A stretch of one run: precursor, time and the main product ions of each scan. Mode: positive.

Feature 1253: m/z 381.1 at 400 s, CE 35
0-5%:
201.1,291.0,335.3
5-30%:
219.1,311.9
30-100%:
312.9

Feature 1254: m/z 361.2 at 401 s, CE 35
0-5%:
127.1,128.2,145.0,146.0,159.2,164.2,180.2,181.2,198.6,199.3,233.2,260.1,264.5,269.2,271.2,272.0,273.3,274.5,277.5,281.2,301.7,315.4,333.1,342.3,353.7
5-30%:
162.9,289.7,301.0,307.6,329.2,344.3
30-100%:
325.7,343.6

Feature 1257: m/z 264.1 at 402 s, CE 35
0-5%:
134.2,174.1,200.2,218.1
5-30%:
228.0
30-100%:
246.0

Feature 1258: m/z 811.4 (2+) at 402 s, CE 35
0-5%:
308.3,439.3,456.1,657.5,666.9,681.5,682.5,723.7,728.2,729.0,764.3,780.6,793.4,794.0,795.1,802.1,994.4,995.6,1065.4,1067.5,1166.5,1221.5,1223.6,1359.6
5-30%:
666.2,679.9,722.9,788.2,789.0,1066.5,1164.6,1165.6,1222.6
30-100%:
680.5,736.8,737.5

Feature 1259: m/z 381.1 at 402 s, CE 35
0-5%:
201.0,219.1,291.4,335.1,363.2
5-30%:
290.7
30-100%:
311.9,313.0

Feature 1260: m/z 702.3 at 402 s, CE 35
5-30%:
271.3,372.1,674.3
30-100%:
360.2,371.2,455.0,538.8,558.4,570.4,604.4,607.4,656.1

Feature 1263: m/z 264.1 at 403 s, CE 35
0-5%:
134.2,200.2,218.1
5-30%:
228.0
30-100%:
246.0

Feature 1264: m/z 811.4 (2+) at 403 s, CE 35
0-5%:
308.2,364.2,421.4,438.8,609.4,626.4,627.3,681.5,723.6,727.4,728.2,789.5,792.8,794.5,995.5,1066.5,1067.4,1166.6,1221.6,1223.7
5-30%:
665.8,666.4,679.8,722.7,737.6,787.8,788.5,793.5,802.0,994.6,1065.4,1164.6,1165.6,1222.6
30-100%:
680.5,736.6

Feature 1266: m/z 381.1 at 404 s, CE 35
0-5%:
201.1,219.1,261.1,291.0,335.2,363.0
30-100%:
311.9,313.0

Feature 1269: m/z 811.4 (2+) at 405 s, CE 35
0-5%:
308.2,421.3,439.2,456.3,538.2,555.2,626.2,682.5,738.0,780.7,801.4,995.5,1067.4,1166.6,1223.7
5-30%:
665.8,666.5,681.1,722.7,723.5,728.2,788.1,789.1,793.2,794.1,802.0,994.5,1065.4,1066.4,1164.5,1165.5,1221.6,1222.6
30-100%:
680.2,736.3,737.0

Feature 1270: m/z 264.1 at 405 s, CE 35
0-5%:
133.8,135.1,138.0,168.2,174.2,198.1,210.0,215.9,218.1,227.5,247.1,249.2,255.0
5-30%:
200.1
30-100%:
228.1,246.0

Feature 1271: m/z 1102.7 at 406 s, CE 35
0-5%:
340.2,372.3,391.3,505.4,514.3,537.3,633.3,637.4,746.2,833.9,835.5,860.4,874.9,970.4,988.8
5-30%:
339.1,486.3,487.3,504.2,607.2,608.4,648.4,745.4,891.7,892.5,893.4,971.5,989.5,1043.7,1083.7
30-100%:
485.3,647.3,665.2,666.3,1044.4,1084.7

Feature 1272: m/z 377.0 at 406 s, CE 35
30-100%:
308.0,309.0

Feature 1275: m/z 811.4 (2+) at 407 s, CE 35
0-5%:
308.3,421.2,439.2,456.2,538.4,555.2,609.3,626.2,666.9,671.1,672.1,723.5,727.9,801.6,802.3,994.4,995.5,1166.5,1222.6,1223.6,1358.6
5-30%:
666.1,681.0,722.6,737.5,787.8,788.5,793.2,794.0,1065.4,1066.5,1164.5,1165.5,1221.6
30-100%:
680.1,736.6

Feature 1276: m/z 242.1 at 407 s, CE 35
0-5%:
88.2,138.1,206.2
5-30%:
110.1,152.1,156.2,189.0,207.0,225.0
30-100%:
180.2,198.1,224.1

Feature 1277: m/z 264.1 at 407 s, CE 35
0-5%:
85.1,134.2,135.2,138.2,147.3,166.3,174.1,176.8,191.2,194.2,202.2,203.6,204.2,209.8,217.2,221.0,222.2,229.1,232.0,236.0,247.1,249.0,254.6,257.6,263.9
5-30%:
198.1,200.1,216.0,218.2,223.1
30-100%:
228.1,246.1

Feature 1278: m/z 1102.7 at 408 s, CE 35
0-5%:
340.2,372.1,391.2,504.3,514.2,515.2,536.2,598.5,608.2,632.4,712.3,713.4,746.3,834.3,857.4,874.2,988.2,989.4
5-30%:
339.2,485.2,486.3,487.2,607.2,648.4,891.3,892.3,893.3,970.6,971.6,1043.3,1044.4,1083.6
30-100%:
647.3,665.3,666.3,1084.5

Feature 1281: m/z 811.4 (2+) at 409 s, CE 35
0-5%:
290.1,308.2,396.3,456.1,538.4,539.4,672.1,682.0,723.6,727.7,728.5,780.3,794.4,801.9,994.4,995.6,1067.6,1166.5,1221.6,1223.6,1359.7
5-30%:
666.2,667.0,681.0,722.7,788.3,789.0,793.5,1065.5,1066.5,1164.6,1165.5,1222.6
30-100%:
680.1,736.3,737.0

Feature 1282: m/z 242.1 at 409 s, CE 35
0-5%:
138.1,206.2
5-30%:
110.2,152.1,156.2,189.1,206.9,225.0
30-100%:
180.2,198.1,224.0

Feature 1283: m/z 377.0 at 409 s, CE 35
5-30%:
308.0
30-100%:
309.0

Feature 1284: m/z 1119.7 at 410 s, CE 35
5-30%:
714.3,974.0
30-100%:
601.3,653.7,805.6,1021.7

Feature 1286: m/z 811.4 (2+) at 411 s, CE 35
0-5%:
290.4,308.2,456.2,538.3,657.3,667.0,671.7,723.6,779.5,780.5,789.6,795.3,994.4,995.5,1067.6,1223.6
5-30%:
666.1,681.0,722.7,728.0,738.0,787.8,788.6,793.2,794.1,801.7,1065.5,1066.5,1164.6,1165.6,1166.6,1221.6,1222.6
30-100%:
680.1,736.3,737.0

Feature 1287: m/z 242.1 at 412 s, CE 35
0-5%:
138.1,206.3
5-30%:
110.1,152.1,156.2,188.9,207.0,224.9
30-100%:
180.1,198.1,224.0

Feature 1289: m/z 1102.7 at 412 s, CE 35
0-5%:
339.2,340.2,357.3,372.2,391.3,504.3,514.3,535.7,598.4,633.2,745.5,746.5,834.0,835.0,835.6,860.3,970.6,988.8
5-30%:
485.3,486.2,607.3,608.4,647.3,891.6,892.5,893.2,971.4,989.5,1043.6,1044.5,1074.6,1083.6
30-100%:
648.3,665.3,666.3,1084.6

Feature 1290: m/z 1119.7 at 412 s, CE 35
30-100%:
760.0,762.2,763.3,833.8,887.9,942.2,987.7

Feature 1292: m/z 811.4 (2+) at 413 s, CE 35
0-5%:
308.2,421.2,456.3,538.3,555.3,609.3,667.2,671.7,682.4,727.6,728.5,794.6,994.4,995.5,1067.5,1223.6,1358.7
5-30%:
666.1,681.0,722.4,723.1,788.2,789.0,793.1,793.8,801.8,1065.5,1066.5,1164.5,1165.6,1166.5,1221.6,1222.5
30-100%:
680.1,736.4,737.0

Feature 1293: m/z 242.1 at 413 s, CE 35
0-5%:
88.2,102.1,138.0,200.6,206.2
5-30%:
110.2,152.2,156.1,189.1,207.0
30-100%:
180.1,198.1,224.0,224.9

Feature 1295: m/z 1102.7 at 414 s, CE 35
0-5%:
340.3,357.2,372.3,391.2,487.2,505.3,514.3,515.1,537.3,579.5,598.4,608.2,633.4,650.6,746.3,834.4,1043.2
5-30%:
339.2,485.3,486.2,536.3,607.2,647.3,835.5,891.6,892.6,893.4,971.5,989.4,1044.4,1074.5,1083.5
30-100%:
648.3,665.3,666.3,1084.5

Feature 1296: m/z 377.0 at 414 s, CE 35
30-100%:
308.0,309.0

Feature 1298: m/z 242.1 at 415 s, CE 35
0-5%:
88.2,102.2,138.0,205.4
5-30%:
110.1,152.2,156.2,180.1,189.1,206.7,224.9
30-100%:
198.1,224.1

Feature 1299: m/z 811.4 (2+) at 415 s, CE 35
0-5%:
308.3,439.3,456.3,538.3,609.3,666.8,671.4,681.5,727.4,789.5,802.5,994.5,995.6,1066.5,1067.5,1223.7
5-30%:
666.0,722.5,723.1,728.1,738.1,787.9,788.6,793.1,794.0,801.7,1065.5,1164.5,1165.6,1166.6,1221.6,1222.6
30-100%:
679.8,680.5,736.3,737.0

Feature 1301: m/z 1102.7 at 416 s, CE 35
0-5%:
357.3,391.3,504.3,505.3,514.2,536.2,598.4,599.2,619.4,632.4,778.3,835.4,859.6,875.5,876.4,970.5,989.5,1074.7
5-30%:
339.2,485.4,486.3,487.3,607.3,608.4,647.3,648.4,891.4,892.4,893.3,971.4,1043.7,1044.6,1083.6
30-100%:
665.3,666.3,1084.7

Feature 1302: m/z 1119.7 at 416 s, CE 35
5-30%:
763.3
30-100%:
676.1,759.5

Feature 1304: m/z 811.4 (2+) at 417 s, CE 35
0-5%:
308.2,456.3,509.8,539.5,555.3,609.3,658.1,665.6,681.5,682.5,773.9,789.6,794.7,801.8,802.5,994.5,995.5,1038.3,1065.5,1067.5,1166.6,1167.4,1223.7
5-30%:
666.4,723.0,728.2,788.5,793.8,1066.6,1164.6,1165.6,1221.8,1222.7
30-100%:
680.3,736.7,737.5

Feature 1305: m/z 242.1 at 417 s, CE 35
0-5%:
88.3,102.2,138.0,196.2,200.9,204.6,205.3,206.0
5-30%:
110.1,152.2,156.2,180.1,189.0,206.9
30-100%:
198.1,224.0,224.9

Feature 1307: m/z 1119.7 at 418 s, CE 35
30-100%:
753.6,1006.8

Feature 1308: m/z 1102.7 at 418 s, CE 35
0-5%:
357.3,372.2,391.3,487.3,514.5,515.3,536.3,620.4,632.3,633.4,745.3,746.5,834.2,874.7,875.4,970.3,988.5
5-30%:
339.2,485.3,486.3,607.4,608.4,648.4,891.6,892.5,893.3,971.4,989.4,1043.5,1044.5,1074.3,1083.6
30-100%:
647.3,665.3,666.2,1084.7

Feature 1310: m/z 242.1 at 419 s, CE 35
0-5%:
88.2,102.1,110.3,152.1,156.2,177.2
5-30%:
180.2,189.0,198.2,206.4,207.0
30-100%:
224.0,224.9

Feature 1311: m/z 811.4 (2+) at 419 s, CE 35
0-5%:
290.1,308.2,407.2,438.9,456.3,538.3,555.2,723.5,727.8,728.4,780.1,789.0,792.7,794.5,994.4,995.4,996.4,1066.5,1166.6,1221.5,1223.6,1358.7
5-30%:
665.8,666.6,681.0,722.7,737.5,788.2,793.6,801.7,1065.5,1164.6,1165.6,1222.6
30-100%:
680.1,736.6

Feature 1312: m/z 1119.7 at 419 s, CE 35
30-100%:
716.7
